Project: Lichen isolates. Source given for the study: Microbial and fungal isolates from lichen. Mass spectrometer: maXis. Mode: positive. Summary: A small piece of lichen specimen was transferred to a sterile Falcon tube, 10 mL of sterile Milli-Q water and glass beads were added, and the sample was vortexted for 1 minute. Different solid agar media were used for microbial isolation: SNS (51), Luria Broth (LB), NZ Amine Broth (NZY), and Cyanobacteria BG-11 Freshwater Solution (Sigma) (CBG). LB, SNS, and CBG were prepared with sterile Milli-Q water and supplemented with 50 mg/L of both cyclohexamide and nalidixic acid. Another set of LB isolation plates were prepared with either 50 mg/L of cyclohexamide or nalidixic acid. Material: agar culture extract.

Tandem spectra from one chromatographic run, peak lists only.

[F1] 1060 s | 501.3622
Peak	mz	Rel. Int.
1	226.948	100
2	442.301	61
3	197.055	45
4	499.360	45
5	215.091	44
6	498.514	42
7	281.113	41
8	493.549	41
9	362.912	40
10	353.290	39
11	468.352	39
12	445.301	39
13	233.807	38
14	254.151	38
15	302.918	37
16	144.971	36
17	437.266	36
18	441.296	35
19	223.098	34
20	226.983	34
21	259.125	34
22	366.924	34
23	498.328	34
24	423.851	34
25	197.975	33
26	499.430	33
27	185.183	32
28	341.306	32

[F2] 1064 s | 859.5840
Peak	mz	Rel. Int.
1	441.293	100
2	442.300	20
3	226.960	15
4	859.597	9
5	342.409	9
6	443.306	9
7	385.124	8
8	857.311	8
9	285.269	8
10	333.111	7
11	447.238	7
12	129.987	7
13	414.259	7
14	439.273	7
15	303.049	6
16	441.358	6
17	284.997	6
18	371.162	6
19	402.283	6
20	856.569	6
21	224.047	6
22	263.129	6
23	421.914	6
24	857.439	6
25	399.306	6
26	857.602	6
27	400.811	6
28	523.478	6

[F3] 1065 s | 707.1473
Peak	mz	Rel. Int.
1	563.512	100
2	705.129	98
3	705.457	67
4	565.505	61
5	95.096	50
6	322.849	49
7	512.110	49
8	568.250	49
9	474.124	47
10	705.180	46
11	241.187	43
12	265.971	43
13	436.935	42
14	466.277	42
15	437.347	40
16	516.669	40
17	606.287	40
18	167.983	39
19	564.514	38
20	609.069	38
21	545.820	37
22	705.017	37
23	522.281	36
24	611.435	36
25	407.244	35
26	431.924	35
27	113.128	34
28	156.966	34

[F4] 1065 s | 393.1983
Peak	mz	Rel. Int.
1	323.056	100
2	77.033	87
3	195.134	77
4	329.257	72
5	350.053	72
6	302.668	59

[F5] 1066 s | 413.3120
Peak	mz	Rel. Int.
1	330.341	100
2	296.683	94
3	312.146	86
4	353.110	82
5	371.172	82
6	159.118	80
7	206.163	80
8	373.099	78
9	218.073	76
10	340.875	76
11	408.334	76
12	337.737	75
13	406.133	75
14	208.892	73
15	197.220	71
16	345.895	69
17	162.896	47

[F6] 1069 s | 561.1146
Peak	mz	Rel. Int.
1	559.128	100
2	559.382	36
3	559.501	11
4	218.114	7
5	308.157	7
6	191.028	7
7	439.265	7
8	177.168	7
9	554.083	7
10	107.968	6
11	555.780	6
12	238.005	6
13	409.376	6
14	244.852	6
15	342.421	6
16	376.394	6
17	552.678	6
18	325.861	6
19	501.429	6
20	217.095	6
21	365.724	6
22	371.168	6
23	559.303	6
24	357.142	5
25	412.180	5
26	447.946	5
27	537.427	5
28	214.082	5

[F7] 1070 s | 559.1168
Peak	mz	Rel. Int.
1	217.110	100
2	551.144	81
3	380.176	78
4	487.325	73
5	500.043	70
6	557.357	70
7	443.379	69
8	537.325	69
9	104.876	67
10	487.377	67
11	551.667	67
12	109.100	64
13	415.216	64
14	501.517	64
15	192.869	62
16	367.820	62
17	481.555	61
18	545.978	61
19	510.458	59
20	515.340	59
21	556.281	59
22	229.020	58
23	337.708	58
24	505.806	58
25	557.452	58
26	251.129	56
27	272.257	56
28	399.048	56

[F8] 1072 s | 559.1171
Peak	mz	Rel. Int.
1	512.822	100
2	555.860	97
3	482.534	93
4	513.378	91
5	556.351	88
6	535.045	85
7	473.202	83
8	227.058	81
9	357.150	81
10	497.492	81
11	173.083	79
12	433.320	79
13	492.753	79
14	294.135	78
15	537.912	78
16	556.553	78
17	454.381	76
18	528.619	74
19	357.662	72
20	266.992	71
21	374.281	71
22	551.457	71
23	556.855	71
24	300.878	69
25	320.950	69
26	429.743	69
27	430.932	69
28	463.206	69

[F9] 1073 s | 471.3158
Peak	mz	Rel. Int.
1	469.317	100
2	422.652	78
3	183.112	77
4	299.809	69
5	403.219	67
6	414.281	65
7	181.961	58
8	427.276	58
9	333.956	57
10	458.077	52
11	135.004	49
12	270.978	49
13	315.207	49
14	363.009	49
15	441.174	48
16	338.741	46
17	405.132	46
18	134.842	44
19	399.929	44
20	455.325	44
21	465.111	43
22	265.966	42
23	466.176	40
24	200.953	31

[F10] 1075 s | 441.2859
Peak	mz	Rel. Int.
1	422.358	100
2	439.308	98
3	358.114	92
4	371.170	92
5	439.253	92
6	421.364	78
7	329.685	72
8	182.058	71
9	438.257	71
10	129.081	69
11	184.886	69
12	372.156	68
13	403.483	68
14	438.782	68
15	356.391	65
16	358.951	65
17	359.027	63
18	425.304	63
19	232.155	62
20	422.206	62
21	354.853	60
22	208.977	58
23	284.938	57
24	386.181	57
25	372.267	55
26	400.187	55
27	315.163	52

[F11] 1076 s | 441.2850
Peak	mz	Rel. Int.
1	372.166	100
2	411.664	89
3	119.090	82
4	341.258	80
5	335.736	77
6	438.507	76
7	371.166	71
8	181.945	68
9	249.134	67
10	438.407	67
11	261.141	65
12	358.366	65
13	425.747	65
14	226.947	64
15	316.147	62
16	232.978	61
17	379.087	61
18	222.095	59
19	242.221	56
20	424.741	56
21	438.277	55
22	221.105	53

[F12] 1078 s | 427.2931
Peak	mz	Rel. Int.
1	226.953	100
2	88.120	79
3	396.302	72
4	238.162	71
5	271.342	66
6	281.053	66
7	167.048	57
8	277.169	57
9	371.156	57
10	397.420	57
11	361.349	56
12	50.955	54
13	192.055	52
14	353.313	52
15	267.272	51
16	394.387	50
17	371.384	49
18	425.291	49
19	357.139	48
20	385.360	48
21	404.903	46
22	184.926	45
23	378.851	45
24	390.204	45
25	387.214	44
26	291.119	43
27	374.081	43

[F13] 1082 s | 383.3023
Peak	mz	Rel. Int.
1	107.084	100
2	375.051	86
3	237.222	75
4	381.317	75
5	229.246	61
6	380.304	61
7	367.050	60
8	302.755	58
9	195.215	57
10	181.950	56
11	248.032	54
12	276.027	54
13	381.391	54
14	276.153	53
15	366.303	50
16	381.201	49

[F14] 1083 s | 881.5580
Peak	mz	Rel. Int.
1	441.304	100
2	217.106	72
3	218.103	51
4	878.540	47
5	217.143	46
6	244.846	46
7	64.953	45
8	150.133	44
9	265.954	44
10	469.309	42
11	225.047	41
12	350.878	41
13	220.996	40
14	823.777	39
15	129.985	37
16	161.121	37
17	173.080	37
18	657.324	37
19	133.091	36
20	819.116	36
21	306.891	35
22	462.885	35
23	482.938	35
24	817.541	35
25	203.068	34
26	272.974	34
27	421.924	34
28	476.190	34

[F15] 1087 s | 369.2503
Peak	mz	Rel. Int.
1	301.213	100
2	252.899	63
3	123.120	62
4	307.256	62
5	313.255	56
6	367.193	56
7	269.214	53
8	367.099	52
9	204.853	51
10	129.991	46
11	119.081	44
12	296.310	44
13	359.837	44
14	188.989	42
15	285.996	42
16	176.152	41
17	302.202	41
18	331.283	40
19	318.380	39
20	324.321	39
21	367.164	38
22	366.364	36
23	301.158	34
24	367.232	26

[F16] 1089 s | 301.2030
Peak	mz	Rel. Int.
1	258.247	100
2	227.877	81
3	127.044	77
4	127.152	68
5	259.139	68
6	273.151	60
7	299.155	60
8	94.856	57
9	268.011	57
10	299.121	55
11	109.102	53
12	286.151	53
13	240.237	49
14	287.145	49
15	186.896	48
16	257.244	48
17	259.256	48
18	265.012	48
19	281.063	47
20	127.112	45
21	243.036	45
22	184.887	44

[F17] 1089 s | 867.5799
Peak	mz	Rel. Int.
1	441.296	100
2	408.304	95
3	442.297	95
4	865.620	91
5	442.147	73
6	334.304	72
7	221.176	70
8	503.324	65
9	670.471	63
10	311.900	62
11	115.076	61
12	864.769	61
13	217.100	60
14	479.291	59
15	266.159	57
16	289.196	57
17	300.115	57
18	394.200	57
19	455.272	56
20	480.464	55
21	250.171	54
22	409.332	54
23	447.304	52
24	365.226	51
25	843.844	51
26	865.714	51
27	763.425	50
28	863.750	50

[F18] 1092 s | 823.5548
Peak	mz	Rel. Int.
1	408.307	100
2	221.172	63
3	441.298	54
4	266.174	52
5	250.177	39
6	409.311	35
7	236.162	33
8	371.161	23
9	251.184	23
10	362.296	22
11	249.165	21
12	442.301	18
13	206.152	18
14	172.183	15
15	192.146	15
16	403.918	15
17	165.113	15
18	161.141	15
19	388.916	14
20	136.073	14
21	138.046	14
22	283.029	14
23	164.105	13
24	220.162	13
25	295.169	13
26	150.106	13
27	303.216	13
28	337.149	13

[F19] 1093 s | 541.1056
Peak	mz	Rel. Int.
1	539.317	100
2	181.113	93
3	441.298	90
4	418.035	89
5	470.547	87
6	520.654	85
7	283.052	80
8	475.034	79
9	527.429	77
10	207.135	76
11	434.708	76
12	56.085	73
13	502.289	72
14	177.165	70
15	301.160	70
16	538.577	69
17	282.275	68
18	373.176	68
19	539.368	68
20	149.048	66
21	236.175	66
22	239.147	66
23	485.744	66
24	233.014	65
25	301.053	65
26	411.198	65
27	526.109	65
28	368.252	63

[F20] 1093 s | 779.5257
Peak	mz	Rel. Int.
1	776.500	100
2	777.570	95
3	334.224	77
4	575.490	61
5	158.023	60
6	211.015	59
7	485.275	56
8	589.531	56
9	307.951	53
10	332.055	53
11	495.385	53
12	212.002	50
13	540.282	50
14	644.232	49
15	444.142	48
16	762.733	48
17	210.992	47
18	383.213	47
19	543.066	47
20	753.875	47
21	760.651	47
22	297.085	45
23	649.568	45
24	777.430	45
25	353.241	44
26	391.057	44
27	469.934	44
28	341.019	43

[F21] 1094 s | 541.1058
Peak	mz	Rel. Int.
1	441.296	100
2	281.046	93
3	538.168	80
4	506.105	75
5	539.358	55
6	442.290	53
7	538.512	53
8	498.678	49
9	98.060	47
10	165.129	47
11	495.828	45
12	497.212	45
13	348.818	43
14	419.971	41
15	511.327	40
16	525.456	40
17	531.666	40
18	140.064	39
19	223.100	39
20	225.071	39
21	250.156	39
22	299.899	39
23	361.859	39
24	287.104	38
25	336.925	38
26	497.403	38
27	539.297	38
28	161.130	38

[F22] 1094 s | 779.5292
Peak	mz	Rel. Int.
1	777.540	100
2	294.938	76
3	435.202	74
4	776.531	71
5	483.273	70
6	120.967	67
7	373.084	63
8	552.500	61
9	299.277	59
10	429.095	59
11	185.137	58
12	225.253	58
13	320.151	58
14	504.080	58
15	510.913	58
16	699.927	58
17	514.405	55
18	227.028	54
19	448.292	54
20	211.102	53
21	472.245	51
22	362.147	50
23	372.104	50
24	542.923	50
25	544.900	50
26	549.183	50
27	602.842	50
28	623.194	50

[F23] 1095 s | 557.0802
Peak	mz	Rel. Int.
1	555.488	100
2	540.639	89
3	301.202	87
4	540.319	87
5	197.127	84
6	362.890	84
7	499.336	84
8	176.139	82
9	555.034	82
10	406.823	79
11	511.831	77
12	508.612	74
13	513.367	74
14	336.330	73
15	464.822	71
16	555.343	71
17	544.078	69
18	487.144	68
19	537.494	68
20	554.435	68
21	420.142	66
22	422.692	65
23	270.280	63
24	337.152	63
25	388.220	63
26	538.475	63
27	220.100	61
28	554.344	61

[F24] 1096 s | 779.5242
Peak	mz	Rel. Int.
1	777.548	100
2	364.169	49
3	597.474	38
4	268.969	37
5	777.946	37
6	593.404	37
7	299.065	36
8	748.660	36
9	307.201	35
10	448.127	35
11	775.575	35
12	553.000	34
13	715.595	34
14	158.962	33
15	163.150	33
16	319.023	33
17	765.616	32
18	775.888	32
19	769.481	31
20	243.169	30
21	753.427	30
22	167.980	29
23	191.016	29
24	237.219	29
25	481.359	29
26	482.954	29
27	223.060	28
28	445.115	28

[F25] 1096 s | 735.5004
Peak	mz	Rel. Int.
1	732.550	100
2	184.073	95
3	549.480	84
4	733.548	75
5	427.230	56
6	550.498	51
7	575.496	51
8	247.825	50
9	445.414	50
10	697.407	49
11	470.948	43
12	312.206	40
13	431.374	40
14	251.227	39
15	701.413	39
16	359.878	39
17	500.230	39
18	731.641	38
19	569.309	37
20	723.647	37
21	315.220	36
22	456.296	36
23	691.404	36
24	185.082	35
25	733.478	34
26	109.100	34
27	311.257	34
28	382.882	34

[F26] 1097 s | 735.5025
Peak	mz	Rel. Int.
1	184.074	100
2	733.552	65
3	732.549	34
4	575.515	27
5	549.497	27
6	732.628	25
7	550.484	24
8	634.429	23
9	457.296	23
10	640.474	21
11	636.677	21
12	225.050	20
13	244.164	20
14	627.430	20
15	539.746	20
16	619.359	20
17	193.163	19
18	351.250	19
19	519.356	19
20	240.248	19
21	135.115	19
22	260.164	19
23	368.990	19
24	464.316	19
25	97.096	18
26	442.302	18
27	120.965	18
28	214.965	18

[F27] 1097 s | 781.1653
Peak	mz	Rel. Int.
1	779.549	100
2	167.053	11
3	524.886	10
4	592.197	9
5	281.016	9
6	252.867	9
7	325.268	9
8	176.139	8
9	751.456	8
10	347.240	8
11	597.522	8
12	411.303	8
13	306.751	8
14	307.204	8
15	276.096	7
16	435.971	7
17	441.289	7
18	447.100	7
19	698.085	7
20	709.581	7
21	348.302	7
22	367.172	7
23	403.942	7
24	417.039	7
25	589.483	7
26	184.071	7
27	345.266	7
28	539.473	7

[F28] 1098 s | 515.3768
Peak	mz	Rel. Int.
1	281.053	100
2	299.061	72
3	147.068	66
4	513.325	55
5	359.033	54
6	511.808	48
7	326.964	43
8	503.107	43
9	401.748	41
10	148.952	40
11	135.096	39
12	297.002	39
13	283.030	38
14	512.597	38
15	265.020	37
16	282.065	37
17	238.970	37
18	407.349	37
19	221.082	36
20	344.006	36
21	265.962	35
22	225.053	34
23	122.148	33
24	149.045	33
25	498.393	33
26	233.990	32
27	289.196	32
28	432.938	31

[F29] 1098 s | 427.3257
Peak	mz	Rel. Int.
1	352.381	100
2	338.224	97
3	270.221	85
4	313.843	78
5	158.965	76
6	332.244	76
7	187.141	71
8	407.369	71
9	153.122	69
10	425.301	69
11	149.935	66
12	151.149	66
13	293.146	66
14	359.108	66
15	424.859	64
16	369.250	61
17	425.380	61
18	208.148	59
19	425.175	59

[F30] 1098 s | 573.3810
Peak	mz	Rel. Int.
1	165.142	100
2	299.056	88
3	342.970	88
4	519.419	78
5	570.334	76
6	152.146	75
7	504.616	75
8	533.030	75
9	395.699	73
10	207.027	72
11	571.324	72
12	219.176	69
13	328.088	67
14	328.294	67
15	292.863	66
16	559.549	66
17	523.268	64
18	327.289	63
19	232.974	61
20	267.158	61
21	438.864	61
22	571.867	60
23	119.082	58
24	517.430	57
25	527.374	57
26	527.406	57
27	557.524	57
28	570.701	57

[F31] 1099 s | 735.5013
Peak	mz	Rel. Int.
1	550.478	100
2	732.540	73
3	733.548	58
4	281.050	50
5	575.503	47
6	549.487	46
7	491.257	46
8	592.401	35
9	670.658	32
10	121.105	32
11	267.174	32
12	272.136	31
13	692.990	31
14	125.007	30
15	570.370	30
16	227.137	30
17	237.214	30
18	443.904	30
19	455.270	30
20	642.320	29
21	323.147	29
22	576.521	29
23	672.474	29
24	340.208	28
25	415.306	28
26	286.916	27
27	598.156	27
28	164.000	26

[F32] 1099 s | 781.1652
Peak	mz	Rel. Int.
1	779.538	100
2	778.521	31
3	440.163	26
4	257.130	23
5	358.136	22
6	361.277	22
7	225.119	21
8	777.548	21
9	191.826	20
10	287.004	20
11	159.146	19
12	371.115	19
13	641.584	19
14	122.102	19
15	266.992	19
16	118.125	18
17	359.018	18
18	576.829	18
19	598.210	18
20	445.133	18
21	738.983	18
22	777.165	18
23	347.104	17
24	543.193	17
25	733.706	17
26	777.620	17
27	178.094	16
28	366.303	16

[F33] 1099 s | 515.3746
Peak	mz	Rel. Int.
1	415.042	100
2	149.046	85
3	299.065	72
4	503.091	54
5	147.068	44
6	225.041	39
7	344.993	38
8	281.049	32
9	510.974	31
10	348.328	28
11	226.959	27
12	171.005	27
13	433.043	27
14	510.212	27
15	223.060	26
16	427.329	26
17	513.268	25
18	135.966	25
19	481.303	25
20	243.946	24
21	402.891	24
22	437.309	23
23	251.095	22
24	460.405	22
25	169.105	22
26	184.883	22
27	494.408	22
28	513.353	22

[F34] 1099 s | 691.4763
Peak	mz	Rel. Int.
1	551.497	100
2	689.136	62
3	689.512	54
4	689.452	47
5	311.310	40
6	552.511	40
7	122.946	39
8	459.333	39
9	173.075	35
10	689.651	35
11	420.853	32
12	549.491	32
13	207.210	31
14	198.991	30
15	269.205	30
16	328.204	29
17	251.061	29
18	217.103	27
19	399.172	27
20	652.967	27
21	688.394	27
22	125.127	26
23	193.157	26
24	277.178	26
25	372.170	25
26	441.282	25
27	553.517	25
28	689.186	25

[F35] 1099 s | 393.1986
Peak	mz	Rel. Int.
1	232.783	100
2	391.255	91
3	171.007	83
4	243.934	81
5	267.930	81
6	312.829	81
7	299.275	80
8	313.150	80
9	373.350	76
10	195.096	74
11	308.731	74
12	146.981	72
13	304.122	69
14	174.868	67
15	187.049	67
16	391.197	67
17	189.123	65
18	235.265	65

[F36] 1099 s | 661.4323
Peak	mz	Rel. Int.
1	523.474	100
2	524.474	99
3	658.390	78
4	659.612	66
5	142.028	63
6	312.319	63
7	379.940	63
8	497.129	63
9	135.115	62
10	343.225	61
11	444.923	61
12	89.924	58
13	173.130	58
14	657.619	57
15	293.180	54
16	389.269	54
17	188.172	53
18	495.266	53
19	591.370	53
20	607.404	53
21	641.518	53
22	657.405	53
23	658.598	53
24	153.044	50
25	383.145	50
26	608.383	50
27	285.233	49
28	309.350	49

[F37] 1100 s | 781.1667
Peak	mz	Rel. Int.
1	777.586	100
2	442.856	97
3	507.374	92
4	328.013	88
5	551.743	88
6	184.071	80
7	361.247	80
8	327.880	77
9	775.462	77
10	320.194	75
11	732.359	75
12	778.574	73
13	210.997	70
14	139.096	69
15	107.043	66
16	617.509	66
17	303.140	64
18	465.428	64
19	779.440	64
20	344.989	62
21	265.962	61
22	460.550	61
23	496.352	61
24	600.548	61
25	778.118	61
26	149.134	59
27	173.078	59
28	337.196	59

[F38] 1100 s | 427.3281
Peak	mz	Rel. Int.
1	377.244	100
2	129.994	98
3	367.211	93
4	141.077	91
5	194.191	83
6	329.236	82
7	333.341	80
8	311.289	78
9	349.764	78
10	113.994	74
11	331.251	69

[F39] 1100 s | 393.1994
Peak	mz	Rel. Int.
1	391.201	100
2	166.057	71
3	127.148	67
4	378.990	67
5	151.146	64
6	176.105	64
7	303.057	57
8	189.011	56
9	314.366	56
10	303.223	53
11	223.051	52
12	227.196	52
13	331.171	52
14	272.974	51
15	191.028	48
16	262.139	48
17	391.262	48
18	391.325	48

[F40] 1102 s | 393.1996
Peak	mz	Rel. Int.
1	343.766	100
2	387.437	100
3	225.036	90
4	307.166	88
5	391.260	85
6	150.140	81
7	188.101	81
8	370.835	81
9	129.984	79
10	375.244	79
11	149.020	77
12	172.115	75
13	289.240	75
14	327.119	73
15	331.182	73
16	391.197	73
17	189.003	71
18	287.010	71
19	204.084	69
20	282.078	67
21	373.338	67

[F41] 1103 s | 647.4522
Peak	mz	Rel. Int.
1	577.490	100
2	634.465	90
3	612.415	77
4	613.458	77
5	585.446	76
6	273.261	74
7	426.297	74
8	645.484	73
9	217.110	71
10	173.054	70
11	373.792	70
12	433.326	67
13	552.318	64
14	325.272	63
15	428.997	63
16	158.965	61
17	171.137	61
18	299.939	61
19	332.084	61
20	349.968	61
21	187.073	60
22	336.181	60
23	342.333	60
24	645.310	60
25	227.052	59
26	321.289	59
27	188.076	57
28	249.169	57

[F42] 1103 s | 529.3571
Peak	mz	Rel. Int.
1	151.024	100
2	228.208	95
3	315.157	84
4	189.162	82
5	241.098	82
6	395.142	82
7	487.765	82
8	496.299	82
9	190.898	78
10	492.020	78
11	146.111	75
12	469.322	75
13	527.517	75
14	167.069	73
15	217.116	73
16	382.972	73
17	442.316	73
18	461.302	73
19	220.771	71
20	482.946	71
21	504.375	71
22	526.315	71
23	527.282	71
24	352.120	69
25	526.457	67
26	155.104	64
27	245.226	64
28	483.358	64

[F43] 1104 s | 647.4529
Peak	mz	Rel. Int.
1	645.490	100
2	187.080	93
3	134.090	51
4	451.442	47
5	613.800	45
6	545.040	44
7	596.264	44
8	321.200	41
9	612.528	41
10	295.123	40
11	443.945	40
12	628.877	40
13	217.105	39
14	542.119	39
15	644.527	38
16	563.247	37
17	568.351	37
18	147.042	36
19	448.229	36
20	518.060	36
21	539.890	36
22	461.375	35
23	466.055	35
24	530.937	35
25	537.788	35
26	394.292	34
27	408.672	34
28	443.300	34

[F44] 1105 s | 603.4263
Peak	mz	Rel. Int.
1	173.081	100
2	601.464	98
3	601.510	67
4	463.313	52
5	600.385	52
6	283.270	48
7	399.163	48
8	601.355	46
9	215.100	44
10	305.157	44
11	555.855	44
12	402.995	43
13	441.291	43
14	466.498	43
15	158.963	42
16	394.347	42
17	556.409	42
18	353.141	39
19	423.290	39
20	591.743	39
21	592.324	39
22	456.301	38
23	531.786	38
24	600.426	38
25	411.974	37
26	471.757	37
27	492.798	37
28	394.090	36

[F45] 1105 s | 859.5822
Peak	mz	Rel. Int.
1	441.297	100
2	442.298	16
3	857.207	14
4	265.972	11
5	313.129	10
6	418.191	9
7	443.318	9
8	395.098	9
9	493.090	8
10	855.811	8
11	240.181	8
12	158.958	8
13	218.909	8
14	305.870	8
15	578.240	8
16	304.979	7
17	775.923	7
18	671.478	7
19	676.008	7
20	737.339	7
21	369.040	7
22	455.328	7
23	710.887	7
24	165.158	7
25	629.471	7
26	642.199	7
27	706.446	7
28	856.198	7

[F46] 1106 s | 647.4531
Peak	mz	Rel. Int.
1	217.102	100
2	144.071	84
3	641.377	79
4	187.073	75
5	559.338	75
6	332.995	71
7	643.511	71
8	499.034	69
9	264.921	68
10	567.312	68
11	580.448	68
12	319.191	67
13	459.090	67
14	582.151	67
15	233.178	65
16	371.172	65
17	545.310	65
18	583.978	65
19	213.089	63
20	644.890	63
21	133.084	60
22	572.443	59
23	129.996	56
24	247.243	56
25	645.451	56
26	269.878	55
27	369.277	55
28	491.897	55

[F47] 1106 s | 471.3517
Peak	mz	Rel. Int.
1	469.307	100
2	469.392	86
3	444.902	56
4	386.188	45
5	319.251	43
6	181.169	42
7	256.125	41
8	287.165	36
9	337.148	36
10	265.965	33
11	334.821	32
12	411.683	32
13	387.233	31
14	404.971	31
15	83.035	30
16	173.080	30
17	248.719	30
18	323.318	30
19	339.323	30
20	378.319	27
21	436.424	26

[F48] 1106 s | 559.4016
Peak	mz	Rel. Int.
1	557.428	100
2	557.092	83
3	557.497	42
4	99.095	36
5	556.986	30
6	187.125	30
7	205.155	28
8	545.444	28
9	475.269	25
10	531.409	25
11	556.417	25
12	509.093	25
13	512.917	25
14	541.440	25
15	554.607	25
16	161.131	24
17	184.910	24
18	372.155	23
19	140.954	22
20	436.358	22
21	486.750	22
22	511.224	22
23	395.007	22
24	111.050	21
25	217.098	21
26	305.243	21
27	337.130	20
28	345.869	20

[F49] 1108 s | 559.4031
Peak	mz	Rel. Int.
1	557.093	100
2	557.352	24
3	427.248	21
4	341.145	20
5	557.432	20
6	497.298	19
7	173.078	19
8	277.084	18
9	515.396	18
10	556.177	18
11	299.906	18
12	391.263	18
13	244.193	17
14	514.371	17
15	159.936	17
16	370.173	17
17	126.897	16
18	277.143	16
19	442.890	16
20	222.974	16
21	263.117	16
22	468.793	16
23	215.767	15
24	235.134	15
25	556.115	15
26	227.812	15
27	327.264	15
28	456.310	15

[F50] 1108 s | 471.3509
Peak	mz	Rel. Int.
1	469.337	100
2	469.378	73
3	265.956	43
4	165.168	38
5	374.009	38
6	400.195	35
7	299.282	34
8	469.257	34
9	107.981	33
10	185.119	33
11	340.138	32
12	237.024	31
13	216.973	31
14	373.024	29
15	167.182	28
16	395.341	28
17	251.055	28
18	385.227	26
19	463.854	25

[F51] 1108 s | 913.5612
Peak	mz	Rel. Int.
1	645.346	100
2	217.104	64
3	671.369	51
4	646.361	50
5	910.624	47
6	911.800	34
7	456.179	34
8	899.023	32
9	911.679	32
10	551.249	31
11	549.101	29
12	171.065	28
13	365.093	28
14	455.318	27
15	144.930	26
16	193.091	26
17	269.179	26
18	440.431	26
19	756.553	26
20	279.837	25
21	356.948	24
22	647.360	24
23	699.550	24
24	441.296	24
25	783.678	24
26	891.537	24
27	570.023	23
28	394.878	22
